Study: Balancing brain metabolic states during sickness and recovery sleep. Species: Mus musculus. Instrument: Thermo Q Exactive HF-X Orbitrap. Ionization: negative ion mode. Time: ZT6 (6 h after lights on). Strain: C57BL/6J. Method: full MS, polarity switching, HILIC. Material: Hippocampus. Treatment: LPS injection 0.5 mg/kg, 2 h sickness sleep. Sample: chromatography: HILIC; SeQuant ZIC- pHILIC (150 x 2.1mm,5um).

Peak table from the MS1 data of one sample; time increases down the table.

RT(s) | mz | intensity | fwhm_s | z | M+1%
670 | 86.9756 | 9.3e5 | 9 | - | -
670 | 174.9676 | 8.0e5 | 9 | - | -
670 | 342.9388 | 4.6e5 | 8 | - | -
671 | 98.9557 | 6.4e5 | 9 | - | -
671 | 86.9813 | 5.8e5 | 13 | - | -
671 | 68.2318 | 4.7e5 | 16 | - | -
671 | 273.9234 | 4.2e5 | 13 | - | -
671 | 68.2324 | 3.6e5 | 13 | - | -
672 | 121.0293 | 3.7e6 | 8 | - | -
672 | 216.9252 | 5.9e5 | 111 | - | -
672 | 196.9231 | 4.6e5 | 7 | - | -
673 | 101.0607 | 4.4e6 | 37 | - | -
673 | 254.9133 | 3.2e5 | 15 | - | -
675 | 174.9764 | 3.1e6 | 6 | - | -
675 | 275.0172 | 7.4e5 | 7 | - | -
675 | 482.9609 | 4.0e5 | 7 | - | -
678 | 101.0606 | 4.0e6 | 13 | - | -
678 | 93.0344 | 3.9e6 | 8 | - | -
678 | 156.9512 | 7.0e5 | 22 | - | -
678 | 442.0168 | 7.0e5 | 8 | - | -
678 | 450.9811 | 4.1e5 | 6 | - | -
678 | 703.8523 | 3.0e5 | 13 | - | -
679 | 205.1596 | 3.4e5 | 47 | - | -
680 | 138.0194 | 3.9e6 | 13 | 1 | 8
680 | 143.1076 | 3.6e6 | 45 | - | -
680 | 96.9694 | 3.2e6 | 8 | - | -
680 | 84.0090 | 1.8e6 | 37 | - | -
680 | 234.9357 | 8.5e5 | 76 | - | -
680 | 246.9050 | 4.1e5 | 55 | - | -
680 | 890.7872 | 3.8e5 | 46 | - | -
681 | 174.9525 | 4.3e6 | 26 | - | -
681 | 183.0045 | 3.0e5 | 23 | - | -
682 | 96.9600 | 2.4e6 | 26 | - | -
684 | 174.9698 | 1.0e6 | 7 | - | -
684 | 352.8996 | 1.0e6 | 49 | - | -
684 | 244.9080 | 4.0e5 | 39 | - | -
685 | 96.9695 | 3.2e6 | 8 | - | -
685 | 111.0086 | 3.2e6 | 7 | - | -
685 | 89.0243 | 1.3e6 | 68 | - | -
685 | 791.3330 | 3.0e5 | 8 | - | -
686 | 366.9834 | 1.2e6 | 12 | - | -
686 | 233.1545 | 4.4e5 | 131 | - | -
686 | 147.0297 | 3.3e5 | 15 | - | -
687 | 154.9656 | 2.9e5 | 11 | - | -
688 | 101.0606 | 4.3e6 | 9 | - | -
689 | 129.0556 | 4.9e5 | 229 | - | -
690 | 93.0345 | 3.9e6 | 7 | - | -
690 | 138.0195 | 3.8e6 | 7 | - | -
690 | 185.1545 | 6.3e5 | 296 | - | -
690 | 394.8370 | 4.8e5 | 29 | - | -
690 | 528.8637 | 4.7e5 | 35 | - | -
691 | 101.0607 | 4.2e6 | 6 | - | -
691 | 217.8933 | 3.6e5 | 11 | - | -
692 | 305.8752 | 7.6e5 | 12 | 2 | 29
692 | 514.9527 | 5.0e5 | 9 | - | -
692 | 612.7580 | 3.7e5 | 12 | - | -
692 | 326.8452 | 3.0e5 | 18 | - | -
694 | 121.0294 | 4.0e6 | 16 | - | -
694 | 93.0345 | 4.0e6 | 8 | - | -
694 | 338.9886 | 3.3e6 | 9 | 1 | 8
694 | 307.8761 | 3.0e5 | 11 | - | -
695 | 143.1076 | 3.5e6 | 18 | - | -
695 | 174.9527 | 3.1e6 | 25 | - | -
695 | 87.0451 | 3.0e6 | 7 | - | -
695 | 73.0294 | 2.2e6 | 29 | - | -
695 | 205.0352 | 1.9e6 | 8 | - | -
695 | 168.9908 | 9.8e5 | 9 | - | -
696 | 174.9754 | 2.6e6 | 8 | - | -
696 | 490.8634 | 3.1e5 | 9 | - | -
697 | 314.8995 | 3.6e6 | 10 | - | -
697 | 122.0327 | 4.4e5 | 111 | - | -
698 | 101.0607 | 4.2e6 | 6 | - | -
698 | 138.0195 | 3.7e6 | 12 | - | -
698 | 96.9695 | 3.3e6 | 20 | - | -
698 | 156.9424 | 1.0e6 | 20 | - | -
699 | 254.9229 | 5.3e5 | 25 | - | -
700 | 121.0294 | 4.3e6 | 12 | - | -
700 | 174.9384 | 2.3e6 | 4 | - | -
700 | 174.9762 | 2.3e6 | 8 | - | -
700 | 350.9078 | 6.8e5 | 50 | - | -
701 | 350.9103 | 6.7e5 | 31 | - | -
703 | 93.0188 | 3.0e5 | 48 | - | -
704 | 230.5296 | 1.0e6 | 7 | - | -
704 | 462.0667 | 5.5e5 | 8 | - | -
705 | 117.0192 | 5.0e5 | 99 | - | -
708 | 129.0920 | 2.5e6 | 10 | - | -
708 | 176.9357 | 2.3e6 | 57 | - | -
708 | 174.9373 | 2.2e6 | 9 | - | -
708 | 143.0712 | 3.6e5 | 109 | - | -
709 | 296.8820 | 7.2e5 | 19 | - | -
709 | 350.8671 | 3.4e5 | 13 | - | -
710 | 93.0345 | 3.9e6 | 18 | - | -
710 | 87.0451 | 3.0e6 | 7 | - | -
710 | 278.8715 | 4.3e5 | 15 | - | -
710 | 608.8302 | 3.4e5 | 16 | - | -
710 | 147.9374 | 3.2e5 | 13 | - | -
711 | 101.0607 | 4.1e6 | 11 | - | -
711 | 174.9387 | 2.0e6 | 7 | - | -
711 | 174.9762 | 2.0e6 | 8 | - | -
711 | 432.8660 | 1.4e6 | 20 | - | -
